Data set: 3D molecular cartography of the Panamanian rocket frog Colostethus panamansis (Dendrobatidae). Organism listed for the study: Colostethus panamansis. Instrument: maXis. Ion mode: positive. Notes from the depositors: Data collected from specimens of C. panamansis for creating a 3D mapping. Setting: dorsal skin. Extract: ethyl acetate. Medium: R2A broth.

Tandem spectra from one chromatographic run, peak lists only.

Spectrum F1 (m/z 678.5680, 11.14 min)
| m/z | rel. int. |
|---|---|
| 123.138 | 10 |
| 137.153 | 9 |
| 151.171 | 12 |
| 264.965 | 9 |
| 287.195 | 21 |
| 313.323 | 11 |
| 366.364 | 8 |
| 382.244 | 10 |
| 537.574 | 100 |
| 538.577 | 45 |

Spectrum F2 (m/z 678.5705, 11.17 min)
| m/z | rel. int. |
|---|---|
| 109.117 | 8 |
| 123.060 | 11 |
| 235.174 | 7 |
| 239.275 | 9 |
| 323.309 | 7 |
| 363.315 | 10 |
| 376.388 | 7 |
| 537.576 | 100 |
| 538.583 | 59 |
| 539.580 | 9 |

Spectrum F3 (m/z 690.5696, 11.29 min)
| m/z | rel. int. |
|---|---|
| 135.138 | 11 |
| 219.244 | 7 |
| 237.258 | 19 |
| 280.307 | 8 |
| 311.307 | 8 |
| 547.562 | 86 |
| 548.566 | 39 |
| 549.578 | 100 |
| 550.585 | 33 |
| 551.595 | 16 |

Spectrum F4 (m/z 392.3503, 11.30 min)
| m/z | rel. int. |
|---|---|
| 107.107 | 62 |
| 120.105 | 70 |
| 220.867 | 49 |
| 225.085 | 62 |
| 226.093 | 78 |
| 227.110 | 51 |
| 236.134 | 54 |
| 332.324 | 63 |
| 348.296 | 48 |
| 390.368 | 100 |

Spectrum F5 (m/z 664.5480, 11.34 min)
| m/z | rel. int. |
|---|---|
| 121.081 | 7 |
| 211.239 | 8 |
| 351.305 | 11 |
| 505.287 | 8 |
| 521.542 | 34 |
| 522.544 | 12 |
| 523.554 | 100 |
| 524.562 | 27 |
| 525.561 | 11 |
| 661.562 | 8 |

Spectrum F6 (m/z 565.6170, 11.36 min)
| m/z | rel. int. |
|---|---|
| 136.095 | 7 |
| 189.188 | 7 |
| 192.084 | 7 |
| 282.328 | 81 |
| 283.329 | 21 |
| 299.354 | 14 |
| 300.357 | 12 |
| 310.360 | 100 |
| 311.355 | 12 |
| 327.390 | 17 |

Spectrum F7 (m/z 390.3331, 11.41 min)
| m/z | rel. int. |
|---|---|
| 109.122 | 50 |
| 120.099 | 61 |
| 137.172 | 43 |
| 225.077 | 55 |
| 250.216 | 100 |
| 251.215 | 45 |
| 264.238 | 58 |
| 286.305 | 43 |
| 299.113 | 42 |
| 375.360 | 53 |

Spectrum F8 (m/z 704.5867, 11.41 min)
| m/z | rel. int. |
|---|---|
| 109.119 | 6 |
| 121.120 | 4 |
| 163.174 | 4 |
| 239.273 | 4 |
| 251.269 | 4 |
| 392.375 | 17 |
| 547.566 | 4 |
| 563.598 | 100 |
| 564.603 | 36 |
| 565.598 | 9 |

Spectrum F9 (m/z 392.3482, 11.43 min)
| m/z | rel. int. |
|---|---|
| 149.049 | 22 |
| 150.109 | 12 |
| 215.110 | 14 |
| 225.079 | 19 |
| 250.220 | 100 |
| 264.233 | 43 |
| 332.320 | 16 |
| 346.335 | 16 |
| 348.377 | 12 |
| 390.358 | 95 |

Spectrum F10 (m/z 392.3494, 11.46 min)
| m/z | rel. int. |
|---|---|
| 187.134 | 8 |
| 236.199 | 100 |
| 236.259 | 7 |
| 237.205 | 15 |
| 250.217 | 48 |
| 264.233 | 9 |
| 335.176 | 8 |
| 346.336 | 11 |
| 390.331 | 10 |
| 390.366 | 36 |

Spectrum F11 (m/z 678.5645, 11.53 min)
| m/z | rel. int. |
|---|---|
| 95.103 | 8 |
| 109.119 | 6 |
| 268.302 | 9 |
| 291.285 | 6 |
| 313.322 | 9 |
| 392.379 | 20 |
| 393.391 | 7 |
| 537.576 | 100 |
| 538.581 | 31 |
| 539.590 | 6 |

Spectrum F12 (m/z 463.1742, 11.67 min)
| m/z | rel. int. |
|---|---|
| 209.166 | 45 |
| 223.103 | 25 |
| 225.082 | 62 |
| 226.082 | 17 |
| 226.192 | 24 |
| 227.059 | 14 |
| 281.090 | 13 |
| 283.086 | 16 |
| 299.113 | 100 |
| 300.109 | 24 |

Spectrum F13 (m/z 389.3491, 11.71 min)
| m/z | rel. int. |
|---|---|
| 96.056 | 71 |
| 140.028 | 64 |
| 207.148 | 66 |
| 245.134 | 58 |
| 281.078 | 81 |
| 286.297 | 67 |
| 293.237 | 57 |
| 352.336 | 61 |
| 355.248 | 62 |
| 387.276 | 100 |

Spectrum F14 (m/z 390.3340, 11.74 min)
| m/z | rel. int. |
|---|---|
| 236.202 | 55 |
| 250.221 | 93 |
| 278.217 | 84 |
| 332.318 | 78 |
| 388.347 | 100 |

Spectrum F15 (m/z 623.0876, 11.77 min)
| m/z | rel. int. |
|---|---|
| 352.019 | 10 |
| 394.034 | 22 |
| 414.046 | 17 |
| 416.042 | 14 |
| 456.065 | 21 |
| 476.074 | 26 |
| 478.070 | 50 |
| 540.095 | 100 |
| 541.101 | 13 |
| 558.108 | 35 |

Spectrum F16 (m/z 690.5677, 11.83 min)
| m/z | rel. int. |
|---|---|
| 95.098 | 7 |
| 121.120 | 10 |
| 237.259 | 12 |
| 311.307 | 7 |
| 403.393 | 12 |
| 547.561 | 21 |
| 548.563 | 8 |
| 549.580 | 100 |
| 550.589 | 33 |
| 551.591 | 16 |

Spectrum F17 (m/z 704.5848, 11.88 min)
| m/z | rel. int. |
|---|---|
| 223.102 | 27 |
| 285.054 | 18 |
| 299.109 | 40 |
| 355.128 | 59 |
| 356.128 | 28 |
| 357.126 | 25 |
| 359.089 | 38 |
| 563.597 | 100 |
| 564.604 | 61 |
| 565.602 | 19 |

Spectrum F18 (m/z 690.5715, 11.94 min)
| m/z | rel. int. |
|---|---|
| 95.100 | 5 |
| 109.115 | 8 |
| 237.264 | 8 |
| 280.312 | 6 |
| 282.321 | 5 |
| 380.210 | 6 |
| 547.563 | 19 |
| 549.578 | 100 |
| 550.581 | 41 |
| 551.597 | 19 |

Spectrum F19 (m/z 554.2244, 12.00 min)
| m/z | rel. int. |
|---|---|
| 223.101 | 93 |
| 224.102 | 27 |
| 225.082 | 77 |
| 281.096 | 25 |
| 285.058 | 54 |
| 299.112 | 100 |
| 301.107 | 22 |
| 355.129 | 99 |
| 356.132 | 39 |
| 357.125 | 18 |

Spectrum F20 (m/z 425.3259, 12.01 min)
| m/z | rel. int. |
|---|---|
| 99.059 | 42 |
| 121.085 | 46 |
| 138.084 | 42 |
| 171.043 | 100 |
| 237.153 | 52 |
| 238.155 | 41 |
| 298.212 | 45 |
| 365.229 | 41 |
| 408.365 | 42 |
| 423.309 | 57 |

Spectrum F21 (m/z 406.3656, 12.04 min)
| m/z | rel. int. |
|---|---|
| 155.047 | 76 |
| 162.078 | 26 |
| 171.043 | 100 |
| 203.104 | 23 |
| 224.169 | 32 |
| 229.079 | 23 |
| 233.097 | 38 |
| 279.225 | 25 |
| 364.216 | 26 |
| 389.276 | 27 |

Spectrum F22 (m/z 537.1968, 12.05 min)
| m/z | rel. int. |
|---|---|
| 225.080 | 34 |
| 267.043 | 11 |
| 282.325 | 100 |
| 283.330 | 16 |
| 285.056 | 23 |
| 286.056 | 15 |
| 299.115 | 21 |
| 299.356 | 23 |
| 355.127 | 31 |
| 357.122 | 11 |

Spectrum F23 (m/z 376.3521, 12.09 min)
| m/z | rel. int. |
|---|---|
| 129.079 | 9 |
| 151.134 | 9 |
| 163.103 | 8 |
| 191.179 | 9 |
| 228.054 | 8 |
| 279.252 | 8 |
| 288.157 | 8 |
| 305.194 | 8 |
| 305.298 | 8 |
| 374.363 | 100 |

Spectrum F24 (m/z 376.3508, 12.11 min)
| m/z | rel. int. |
|---|---|
| 100.056 | 6 |
| 107.051 | 6 |
| 121.122 | 6 |
| 142.077 | 5 |
| 209.128 | 5 |
| 229.180 | 5 |
| 250.192 | 5 |
| 274.102 | 4 |
| 295.269 | 6 |
| 374.364 | 100 |

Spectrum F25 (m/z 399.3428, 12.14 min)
| m/z | rel. int. |
|---|---|
| 101.080 | 79 |
| 137.113 | 58 |
| 181.092 | 57 |
| 207.130 | 54 |
| 247.248 | 51 |
| 291.219 | 81 |
| 297.146 | 53 |
| 336.284 | 100 |
| 355.362 | 65 |
| 363.385 | 72 |

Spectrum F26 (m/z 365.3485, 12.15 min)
| m/z | rel. int. |
|---|---|
| 119.108 | 6 |
| 167.164 | 7 |
| 208.210 | 12 |
| 236.242 | 6 |
| 320.347 | 100 |
| 321.351 | 14 |
| 330.332 | 6 |
| 333.336 | 8 |
| 348.350 | 58 |
| 349.362 | 12 |

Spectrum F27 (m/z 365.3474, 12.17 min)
| m/z | rel. int. |
|---|---|
| 109.079 | 10 |
| 208.207 | 9 |
| 211.202 | 15 |
| 236.238 | 8 |
| 302.342 | 10 |
| 320.351 | 100 |
| 321.239 | 7 |
| 321.352 | 35 |
| 348.348 | 100 |
| 349.347 | 21 |

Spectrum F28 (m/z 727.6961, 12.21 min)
| m/z | rel. int. |
|---|---|
| 374.365 | 100 |
| 375.368 | 25 |
| 376.378 | 12 |

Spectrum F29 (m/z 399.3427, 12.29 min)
| m/z | rel. int. |
|---|---|
| 109.122 | 64 |
| 144.107 | 59 |
| 151.168 | 46 |
| 227.180 | 48 |
| 234.148 | 41 |
| 291.216 | 47 |
| 336.283 | 57 |
| 396.487 | 100 |
| 397.337 | 41 |
| 397.377 | 41 |

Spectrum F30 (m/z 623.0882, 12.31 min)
| m/z | rel. int. |
|---|---|
| 332.008 | 12 |
| 352.018 | 12 |
| 394.034 | 29 |
| 414.047 | 18 |
| 456.063 | 13 |
| 476.072 | 26 |
| 478.069 | 51 |
| 540.094 | 100 |
| 541.099 | 15 |
| 558.111 | 34 |

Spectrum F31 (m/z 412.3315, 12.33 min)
| m/z | rel. int. |
|---|---|
| 376.380 | 100 |
| 377.386 | 17 |

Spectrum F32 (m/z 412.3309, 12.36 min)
| m/z | rel. int. |
|---|---|
| 376.381 | 100 |
| 377.384 | 17 |
| 378.389 | 3 |

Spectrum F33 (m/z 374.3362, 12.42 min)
| m/z | rel. int. |
|---|---|
| 97.083 | 78 |
| 103.973 | 59 |
| 107.110 | 72 |
| 109.115 | 69 |
| 121.092 | 70 |
| 133.122 | 66 |
| 143.111 | 68 |
| 287.054 | 100 |
| 319.245 | 74 |
| 319.356 | 62 |

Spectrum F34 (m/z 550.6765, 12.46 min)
| m/z | rel. int. |
|---|---|
| 139.139 | 36 |
| 194.048 | 50 |
| 210.216 | 100 |
| 211.227 | 35 |
| 229.086 | 50 |
| 285.047 | 37 |
| 299.111 | 42 |
| 302.206 | 35 |
| 355.127 | 42 |
| 376.376 | 41 |

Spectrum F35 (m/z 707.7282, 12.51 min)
| m/z | rel. int. |
|---|---|
| 97.117 | 7 |
| 111.134 | 6 |
| 309.364 | 11 |
| 319.354 | 19 |
| 320.358 | 7 |
| 337.365 | 22 |
| 354.395 | 100 |
| 355.382 | 65 |
| 356.385 | 15 |
| 376.380 | 10 |

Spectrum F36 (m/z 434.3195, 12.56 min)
| m/z | rel. int. |
|---|---|
| 137.094 | 10 |
| 357.183 | 5 |
| 374.360 | 5 |
| 376.382 | 100 |
| 377.385 | 13 |
| 388.235 | 10 |
| 390.243 | 5 |
| 390.316 | 8 |
| 432.323 | 4 |
| 432.467 | 5 |

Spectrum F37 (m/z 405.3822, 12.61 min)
| m/z | rel. int. |
|---|---|
| 163.016 | 67 |
| 175.123 | 70 |
| 211.107 | 83 |
| 221.060 | 77 |
| 225.087 | 67 |
| 226.086 | 76 |
| 299.257 | 76 |
| 324.304 | 67 |
| 360.289 | 100 |
| 403.382 | 95 |

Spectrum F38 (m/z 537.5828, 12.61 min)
| m/z | rel. int. |
|---|---|
| 124.106 | 2 |
| 223.140 | 2 |
| 281.341 | 14 |
| 282.328 | 100 |
| 283.330 | 19 |
| 299.356 | 20 |
| 300.366 | 3 |
| 461.353 | 3 |
| 462.364 | 2 |
| 499.336 | 2 |

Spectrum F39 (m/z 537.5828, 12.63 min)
| m/z | rel. int. |
|---|---|
| 132.084 | 2 |
| 186.076 | 2 |
| 269.291 | 2 |
| 281.339 | 12 |
| 282.326 | 100 |
| 283.326 | 24 |
| 299.355 | 19 |
| 461.346 | 3 |

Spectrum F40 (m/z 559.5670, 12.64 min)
| m/z | rel. int. |
|---|---|
| 123.140 | 54 |
| 132.093 | 49 |
| 135.069 | 51 |
| 161.166 | 50 |
| 210.224 | 100 |
| 224.166 | 55 |
| 355.134 | 58 |
| 356.141 | 51 |
| 518.384 | 51 |
| 557.563 | 71 |

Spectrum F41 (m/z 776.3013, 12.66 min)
| m/z | rel. int. |
|---|---|
| 223.100 | 24 |
| 285.055 | 16 |
| 299.110 | 60 |
| 355.128 | 100 |
| 356.130 | 21 |
| 357.128 | 19 |
| 359.091 | 31 |
| 371.165 | 17 |
| 373.152 | 14 |
| 429.160 | 19 |

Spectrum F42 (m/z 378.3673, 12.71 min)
| m/z | rel. int. |
|---|---|
| 115.104 | 8 |
| 149.084 | 6 |
| 149.130 | 9 |
| 234.152 | 7 |
| 261.208 | 5 |
| 279.209 | 5 |
| 291.218 | 9 |
| 336.285 | 19 |
| 340.415 | 100 |
| 376.376 | 23 |

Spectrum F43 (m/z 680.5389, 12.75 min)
| m/z | rel. int. |
|---|---|
| 340.413 | 66 |
| 341.418 | 9 |
| 439.276 | 18 |
| 495.348 | 100 |
| 496.349 | 16 |
| 551.421 | 81 |
| 552.429 | 21 |
| 607.493 | 43 |
| 608.495 | 16 |
| 663.560 | 37 |

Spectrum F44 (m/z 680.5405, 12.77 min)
| m/z | rel. int. |
|---|---|
| 340.417 | 74 |
| 341.412 | 31 |
| 439.277 | 25 |
| 495.350 | 82 |
| 496.354 | 27 |
| 551.423 | 100 |
| 552.423 | 37 |
| 607.492 | 82 |
| 608.493 | 29 |
| 663.561 | 30 |

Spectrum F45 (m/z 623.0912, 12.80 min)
| m/z | rel. int. |
|---|---|
| 394.037 | 24 |
| 414.047 | 14 |
| 416.041 | 13 |
| 456.067 | 21 |
| 476.070 | 22 |
| 478.068 | 49 |
| 540.094 | 100 |
| 541.091 | 12 |
| 558.113 | 32 |
| 559.128 | 7 |

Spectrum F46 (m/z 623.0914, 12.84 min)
| m/z | rel. int. |
|---|---|
| 332.005 | 13 |
| 376.382 | 12 |
| 394.037 | 14 |
| 414.047 | 19 |
| 456.067 | 19 |
| 476.073 | 17 |
| 478.073 | 26 |
| 540.097 | 100 |
| 541.106 | 13 |
| 558.114 | 31 |

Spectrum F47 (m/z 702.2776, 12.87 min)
| m/z | rel. int. |
|---|---|
| 223.101 | 42 |
| 225.081 | 20 |
| 285.058 | 27 |
| 299.111 | 61 |
| 355.130 | 100 |
| 356.128 | 26 |
| 357.128 | 17 |
| 359.089 | 43 |
| 371.162 | 21 |
| 429.161 | 21 |

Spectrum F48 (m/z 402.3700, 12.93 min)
| m/z | rel. int. |
|---|---|
| 126.084 | 40 |
| 129.069 | 51 |
| 144.030 | 44 |
| 197.109 | 46 |
| 255.103 | 41 |
| 283.314 | 46 |
| 334.833 | 37 |
| 340.414 | 100 |
| 343.287 | 43 |
| 358.308 | 39 |

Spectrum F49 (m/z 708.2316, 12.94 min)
| m/z | rel. int. |
|---|---|
| 226.076 | 26 |
| 299.115 | 39 |
| 301.109 | 28 |
| 355.129 | 57 |
| 356.127 | 57 |
| 357.126 | 100 |
| 358.130 | 41 |
| 359.085 | 27 |
| 361.085 | 33 |
| 362.089 | 28 |

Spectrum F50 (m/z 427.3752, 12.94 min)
| m/z | rel. int. |
|---|---|
| 106.060 | 53 |
| 115.059 | 51 |
| 122.086 | 64 |
| 237.151 | 54 |
| 249.153 | 51 |
| 298.212 | 83 |
| 305.270 | 53 |
| 351.235 | 52 |
| 405.068 | 53 |
| 427.372 | 100 |

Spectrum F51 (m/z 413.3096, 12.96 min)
| m/z | rel. int. |
|---|---|
| 109.121 | 49 |
| 135.140 | 46 |
| 151.074 | 44 |
| 163.147 | 100 |
| 163.178 | 49 |
| 205.120 | 46 |
| 295.108 | 49 |
| 301.188 | 60 |
| 337.290 | 47 |
| 355.341 | 82 |

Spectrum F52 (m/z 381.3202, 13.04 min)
| m/z | rel. int. |
|---|---|
| 126.109 | 26 |
| 157.156 | 19 |
| 206.155 | 14 |
| 234.154 | 14 |
| 291.218 | 76 |
| 322.262 | 15 |
| 323.203 | 12 |
| 336.285 | 100 |
| 338.391 | 11 |
| 340.407 | 14 |

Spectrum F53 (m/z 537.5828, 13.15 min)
| m/z | rel. int. |
|---|---|
| 149.123 | 3 |
| 237.149 | 3 |
| 281.342 | 13 |
| 282.326 | 100 |
| 283.329 | 17 |
| 284.332 | 3 |
| 299.353 | 16 |
| 300.359 | 6 |
| 310.373 | 4 |
| 461.350 | 4 |

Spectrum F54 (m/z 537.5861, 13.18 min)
| m/z | rel. int. |
|---|---|
| 240.162 | 3 |
| 261.147 | 4 |
| 275.201 | 4 |
| 281.343 | 14 |
| 282.327 | 100 |
| 283.077 | 4 |
| 283.333 | 15 |
| 299.357 | 13 |
| 300.361 | 9 |
| 461.352 | 4 |

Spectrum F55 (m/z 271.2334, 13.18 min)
| m/z | rel. int. |
|---|---|
| 95.108 | 8 |
| 140.130 | 21 |
| 167.148 | 39 |
| 168.130 | 36 |
| 169.112 | 11 |
| 169.130 | 10 |
| 207.181 | 31 |
| 225.196 | 100 |
| 226.197 | 31 |
| 230.178 | 10 |

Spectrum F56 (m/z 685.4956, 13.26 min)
| m/z | rel. int. |
|---|---|
| 122.084 | 54 |
| 359.087 | 100 |
| 424.224 | 56 |
| 440.216 | 53 |
| 523.566 | 69 |
| 559.598 | 60 |
| 568.407 | 72 |
| 617.605 | 89 |
| 683.436 | 84 |
| 683.649 | 64 |

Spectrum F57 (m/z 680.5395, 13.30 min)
| m/z | rel. int. |
|---|---|
| 439.276 | 19 |
| 495.349 | 100 |
| 496.350 | 25 |
| 551.422 | 80 |
| 552.420 | 32 |
| 607.492 | 62 |
| 608.492 | 30 |
| 663.564 | 50 |
| 664.568 | 26 |
| 677.426 | 8 |

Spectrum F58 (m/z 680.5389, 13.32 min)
| m/z | rel. int. |
|---|---|
| 439.275 | 16 |
| 495.349 | 91 |
| 496.352 | 25 |
| 551.424 | 100 |
| 552.426 | 37 |
| 607.494 | 83 |
| 608.504 | 35 |
| 663.565 | 43 |
| 664.569 | 30 |
| 665.575 | 10 |

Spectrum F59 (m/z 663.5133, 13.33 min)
| m/z | rel. int. |
|---|---|
| 383.202 | 11 |
| 439.279 | 42 |
| 440.283 | 17 |
| 495.349 | 100 |
| 496.351 | 46 |
| 551.420 | 76 |
| 552.422 | 22 |
| 607.493 | 36 |
| 608.504 | 15 |
| 609.501 | 6 |

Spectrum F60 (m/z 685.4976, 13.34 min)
| m/z | rel. int. |
|---|---|
| 495.357 | 52 |
| 496.353 | 69 |
| 497.357 | 85 |
| 552.427 | 100 |
| 553.423 | 48 |
| 553.454 | 39 |
| 609.498 | 90 |
| 617.613 | 41 |
| 665.573 | 64 |
| 682.393 | 43 |
